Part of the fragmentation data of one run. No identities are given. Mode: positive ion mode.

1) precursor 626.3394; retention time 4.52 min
strong (>30%): 623.0430
medium (5-30%): 624.0424 622.0413 541.0206 301.1378 273.1426 229.1637 211.1520 183.1559
weak (<5%): 559.0309 542.0229 540.0142 479.0006 398.1897 326.2174 274.1465 206.0645 70.0719

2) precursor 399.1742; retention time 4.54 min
strong (>30%): 266.1370 185.0784
medium (5-30%): 267.1399 248.1253 213.0746 167.0663
weak (<5%): 266.0922 221.1167 195.0607

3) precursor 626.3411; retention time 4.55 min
strong (>30%): 623.0438
medium (5-30%): 624.0457 622.0413 541.0177 301.1385 273.1430 211.1516 183.1572
weak (<5%): 559.0296 542.0228 540.0114 479.0021 477.9977 398.1911 326.2199 229.1621 206.0627 116.0780

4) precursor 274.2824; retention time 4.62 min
strong (>30%): 274.2831
medium (5-30%): 256.2707 88.0835
weak (<5%): 257.2742 106.0951 70.0738

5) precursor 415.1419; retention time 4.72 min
strong (>30%): 199.0827 171.0511
medium (5-30%): 256.1053 239.1252 200.0866 182.0689 181.0727 172.0542 143.0572
weak (<5%): 257.1068 228.0764 227.0562 211.0955 210.0946 201.0894 183.0702 157.0730 154.1688

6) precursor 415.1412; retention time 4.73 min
strong (>30%): 199.0831 171.0514
medium (5-30%): 256.1035 239.1250 200.0866 182.0701 181.0726 172.0556
weak (<5%): 257.1056 228.0722 211.0934 210.0871 183.0733 171.0870 169.0739 154.1660 143.0562 115.0621

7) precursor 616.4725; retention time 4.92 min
strong (>30%): 558.0273 540.0150 477.9948 175.1403 117.0983
medium (5-30%): 616.4785 476.0018 457.9919 455.9936 415.9820 413.9886 393.9774 373.9703 331.9581 329.9625 247.9381 233.1813 118.1038

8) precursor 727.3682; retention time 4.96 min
strong (>30%): 402.1655 374.1685 211.1509
medium (5-30%): 499.2138 403.1687 375.1720 327.2186 326.2173 307.0890 229.1617 183.1561 116.0762
weak (<5%): 612.2961 500.2263 376.1847 279.0983 244.1721 212.1548

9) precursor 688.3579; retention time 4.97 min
strong (>30%): 363.1544 335.1578 268.0789 211.1515 183.1563
medium (5-30%): 461.2141 460.2057 364.1573 336.1619 327.2178 326.2171 250.0663 229.1628 212.1537 184.1600 116.0770 70.0726
weak (<5%): 215.1453

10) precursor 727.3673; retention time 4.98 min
strong (>30%): 402.1645 374.1693 211.1511 183.1568
medium (5-30%): 499.2254 403.1680 375.1749 326.2150 307.0927 229.1602 116.0772 70.0734
weak (<5%): 437.2163 327.2178 212.1527 184.1593

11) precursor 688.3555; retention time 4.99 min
strong (>30%): 363.1527 335.1592 268.0811 211.1510 183.1562
medium (5-30%): 460.2045 364.1609 336.1606 326.2146 229.1611 212.1613 116.0768 70.0737
weak (<5%): 363.0917 184.1586 129.1094 84.0885

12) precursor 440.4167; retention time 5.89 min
strong (>30%): 440.4164 341.3302 340.3275 283.2689
medium (5-30%): 301.2986 300.2947 284.2726 102.0974
weak (<5%): 384.3491

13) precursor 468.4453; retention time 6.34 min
strong (>30%): 468.4489 369.3618 368.3579 311.2997
medium (5-30%): 328.3259 312.3028 283.1805 177.1174 133.0910 123.1224 102.0980
weak (<5%): 394.3676 329.3249 128.1130

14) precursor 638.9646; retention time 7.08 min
strong (>30%): 175.1408 117.0983

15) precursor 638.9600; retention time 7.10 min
strong (>30%): 233.1806 175.1375 117.0960
medium (5-30%): 313.2028 186.1318

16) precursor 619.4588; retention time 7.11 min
strong (>30%): 540.0084 477.9916
medium (5-30%): 558.0185 541.0100 475.9966 455.9900 415.9760 413.9802 393.9739 331.9558 289.9497
weak (<5%): 457.9865 411.9825 391.9781 353.9599 351.9650 291.9417 269.9411

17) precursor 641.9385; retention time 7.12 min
strong (>30%): 641.9420
weak (<5%): 389.2608 117.0971

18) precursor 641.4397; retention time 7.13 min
strong (>30%): 641.4407
medium (5-30%): 175.1371 117.0974
weak (<5%): 447.3008 389.2527 313.2012 233.1773 157.1103

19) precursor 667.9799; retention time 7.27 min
strong (>30%): 233.1786 175.1396 117.0971
medium (5-30%): 447.2973 157.1092 118.1007

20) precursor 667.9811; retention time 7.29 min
strong (>30%): 175.1383 117.0965
medium (5-30%): 390.2611 389.2533 313.2047 229.1634

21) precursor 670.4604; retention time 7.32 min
strong (>30%): 670.4574
medium (5-30%): 667.7872 447.2965 175.1376 117.0964
weak (<5%): 668.1237 667.4412 621.4211 389.2474

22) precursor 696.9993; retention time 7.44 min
strong (>30%): 233.1774 175.1342 117.0962
medium (5-30%): 545.3781 505.3372 447.3025 313.1983

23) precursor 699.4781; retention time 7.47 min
strong (>30%): 699.4783
medium (5-30%): 175.1387 117.0962
weak (<5%): 505.3315 447.3000 389.2646 371.2370 313.1995 311.2979 233.1769 215.1574 186.1296 81.0371

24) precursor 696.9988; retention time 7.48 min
strong (>30%): 233.1811 176.1390 175.1383 117.0969
medium (5-30%): 563.3796 487.3291 429.2883 313.2053 186.1305 101.1018

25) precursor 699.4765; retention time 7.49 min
strong (>30%): 699.4776
medium (5-30%): 175.1357 117.0961
weak (<5%): 679.4614 505.3348 389.2485 355.0773 313.2070 233.1772

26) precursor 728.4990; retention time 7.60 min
strong (>30%): 728.4958
medium (5-30%): 175.1375 117.0971
weak (<5%): 679.4620 545.3694 538.4940 429.2840 389.2537 313.2018 291.2249 255.1637 233.1769 195.0059 186.1273 157.1057 99.0849 81.0381

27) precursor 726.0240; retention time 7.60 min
strong (>30%): 552.5076 551.5068 233.1816 175.1374 117.0958
medium (5-30%): 371.2466 331.2070 291.2197 186.1248 176.1395 99.0856 87.0506

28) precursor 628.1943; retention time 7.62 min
strong (>30%): 356.0735 355.0714 299.0642 285.0130 223.0671
medium (5-30%): 429.0908 372.1058 371.1038 360.0316 359.0298 357.0712 341.0213 300.0649 286.0111 281.0546 225.0473 224.0686 167.0594

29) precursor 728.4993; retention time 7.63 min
strong (>30%): 728.5005
medium (5-30%): 175.1378 117.0960
weak (<5%): 563.3867 505.3326 487.3332 447.2920 429.2768 389.2607 371.2399 313.2027 291.2208 233.1790 186.1278

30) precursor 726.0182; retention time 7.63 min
strong (>30%): 233.1788 175.1378 117.0958
medium (5-30%): 679.4728 552.5103 551.5026 505.3411 389.2516 371.2380 331.2105 313.2001 291.2187 255.1559 234.1824 215.1521 186.1275 157.1289

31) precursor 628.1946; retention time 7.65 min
strong (>30%): 356.0725 355.0721 299.0648 285.0128 225.0469 223.0671
medium (5-30%): 429.0904 371.1035 359.0306 357.0699 301.0629 300.0645 286.0127 281.0536 267.0024 224.0682 167.0598 73.0535

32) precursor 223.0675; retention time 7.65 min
strong (>30%): 209.0167 207.0368
medium (5-30%): 214.9912 210.0157 192.9978 191.0052 151.0263

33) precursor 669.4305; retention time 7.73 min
strong (>30%): 669.4307
medium (5-30%): 667.7882 646.4261 87.0509
weak (<5%): 647.4166 646.9748 646.9421 617.4156 397.2355 203.1286 117.0963

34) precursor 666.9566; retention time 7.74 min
strong (>30%): 663.4640 646.4305 175.1372 87.0505

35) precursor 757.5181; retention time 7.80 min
strong (>30%): 757.5196
medium (5-30%): 175.1375 117.0957
weak (<5%): 621.4116 545.3704 505.3467 487.3242 447.2967 389.2566 371.2450 313.1983 291.2200 244.1671 233.1794 186.1272 157.1078 115.0807 81.0369

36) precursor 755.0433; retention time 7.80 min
strong (>30%): 233.1789 175.1384 117.0963
medium (5-30%): 719.4927 603.4103 563.3799 505.3336 489.2385 429.2868 389.2564 371.2469 313.2071 291.2199 229.1557 215.1479 186.1311 118.0971 81.0385

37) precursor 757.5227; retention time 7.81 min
strong (>30%): 757.5200
medium (5-30%): 175.1390 117.0964
weak (<5%): 737.4932 563.3741 505.3376 447.3019 429.2822 389.2580 371.2389 344.1830 313.2002 291.2194 255.1608 233.1779 186.1295 115.0794 81.0370

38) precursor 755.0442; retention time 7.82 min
strong (>30%): 233.1793 186.1279 175.1368 117.0961
medium (5-30%): 751.5168 679.4603 621.4210 545.3572 487.3320 447.2888 389.2512 371.2391 344.1775 313.2065 291.2165 157.1284 118.1014

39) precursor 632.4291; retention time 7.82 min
strong (>30%): 632.4329
medium (5-30%): 357.0710 356.0748 355.0686 300.0652 299.0615 285.0119 225.0472 223.0674 157.1274
weak (<5%): 371.1041 361.0279 359.0333 301.0596 287.0103 286.0092 227.0518 167.0593

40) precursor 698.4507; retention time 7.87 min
strong (>30%): 698.4514
medium (5-30%): 87.0508
weak (<5%): 533.3320 203.1367

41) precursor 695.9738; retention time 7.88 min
strong (>30%): 87.0508
medium (5-30%): 693.4588 675.9440 203.1313 175.1361

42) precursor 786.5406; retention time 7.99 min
strong (>30%): 786.5418
medium (5-30%): 233.1789 175.1368 117.0963
weak (<5%): 737.5079 603.4131 563.3791 487.3207 447.2890 429.2845 389.2544 371.2453 291.2234 215.1507 186.1285 157.1083 115.0805 81.0354

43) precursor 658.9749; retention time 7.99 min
strong (>30%): 245.1166 157.1276 99.0854

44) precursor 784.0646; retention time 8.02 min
strong (>30%): 233.1799 186.1266 175.1376 117.0965
medium (5-30%): 738.5051 621.4200 563.3839 447.2955 389.2487 215.1516 115.0799 99.0895

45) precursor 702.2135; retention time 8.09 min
strong (>30%): 359.0299 356.0728 355.0721 299.0646 285.0119 223.0672
medium (5-30%): 429.0889 372.1053 371.1039 361.0302 360.0289 357.0727 300.0643 297.0844 281.0538 225.0457 224.0694 167.0601

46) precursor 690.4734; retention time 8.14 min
strong (>30%): 690.4760
medium (5-30%): 687.8065 687.4734 687.1408 686.8067 157.1273
weak (<5%): 688.1441

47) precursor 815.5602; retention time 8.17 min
strong (>30%): 815.5629
medium (5-30%): 186.1275 175.1375 117.0959
weak (<5%): 679.4626 429.2813 389.2495 313.2026 291.2216 233.1792 215.1532 176.1412 157.1086 115.0785

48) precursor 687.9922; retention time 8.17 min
strong (>30%): 686.4498 686.1239 564.3816 389.2518 371.2484 175.1394 157.1287 99.0833

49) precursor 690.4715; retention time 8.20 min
strong (>30%): 690.4724
medium (5-30%): 687.8080 687.4719 687.1399 686.8012 157.1274 87.0507
weak (<5%): 687.4228

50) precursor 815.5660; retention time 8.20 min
strong (>30%): 815.5614
medium (5-30%): 175.1394 117.0959
weak (<5%): 814.0623 447.2947 389.2563 255.1591 233.1744 157.1101

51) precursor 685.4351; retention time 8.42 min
strong (>30%): 685.4352
weak (<5%): 552.3326

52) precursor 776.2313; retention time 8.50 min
strong (>30%): 371.1034 359.0301 356.0738 355.0724 299.0647 223.0675
medium (5-30%): 430.0884 429.0913 372.1040 361.0283 360.0299 357.0705 300.0654 297.0871 285.0131 281.0542 225.0468 167.0599

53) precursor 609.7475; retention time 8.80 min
strong (>30%): 609.7494
medium (5-30%): 175.1434 117.0963
weak (<5%): 603.4138 331.2176

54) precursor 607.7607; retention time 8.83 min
strong (>30%): 605.4080 604.4119 291.2195 175.1394 117.0970

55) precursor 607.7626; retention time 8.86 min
strong (>30%): 605.4331 604.4159 525.3454 447.2936 233.1764 186.1277 175.1370 117.0952

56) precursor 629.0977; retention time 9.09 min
strong (>30%): 629.0945
medium (5-30%): 355.0693 175.1399 117.0954
weak (<5%): 626.9113 625.9016 356.0669 313.1995 299.0643 285.0082 215.1525 135.1047

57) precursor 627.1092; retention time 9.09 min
strong (>30%): 624.0312 117.0967
medium (5-30%): 625.5427 625.0379 623.0386 542.0153 371.2413 299.0643 291.2178 223.0688 216.9289 175.1392

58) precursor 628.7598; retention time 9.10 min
strong (>30%): 628.7602
medium (5-30%): 355.0713 175.1374 117.0957
weak (<5%): 563.3690 389.2497 356.0699 331.2143 313.2036 300.0671 255.1569 233.1738 186.1310

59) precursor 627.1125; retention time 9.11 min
strong (>30%): 624.0330
medium (5-30%): 625.5478 625.3092 542.0112 429.2779 355.0719 299.0670 223.0680 175.1349 117.0974

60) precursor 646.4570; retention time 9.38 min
strong (>30%): 621.4153 608.4242 389.2472 175.1369 117.0969

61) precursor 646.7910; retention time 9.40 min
strong (>30%): 608.4272 389.2557 331.2123 313.2003 291.2239 186.1267 175.1362 157.1091 117.0967

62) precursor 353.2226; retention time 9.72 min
strong (>30%): 230.1440 148.0914
medium (5-30%): 254.1430 231.1453 124.0931
weak (<5%): 189.1188 149.0940

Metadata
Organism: Staphylococcus aureus
MS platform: maXis
Preparation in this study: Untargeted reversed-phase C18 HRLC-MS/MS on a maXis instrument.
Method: RP-C18 untargeted LC-MS/MS, maXis
Medium: RPMI
Dataset: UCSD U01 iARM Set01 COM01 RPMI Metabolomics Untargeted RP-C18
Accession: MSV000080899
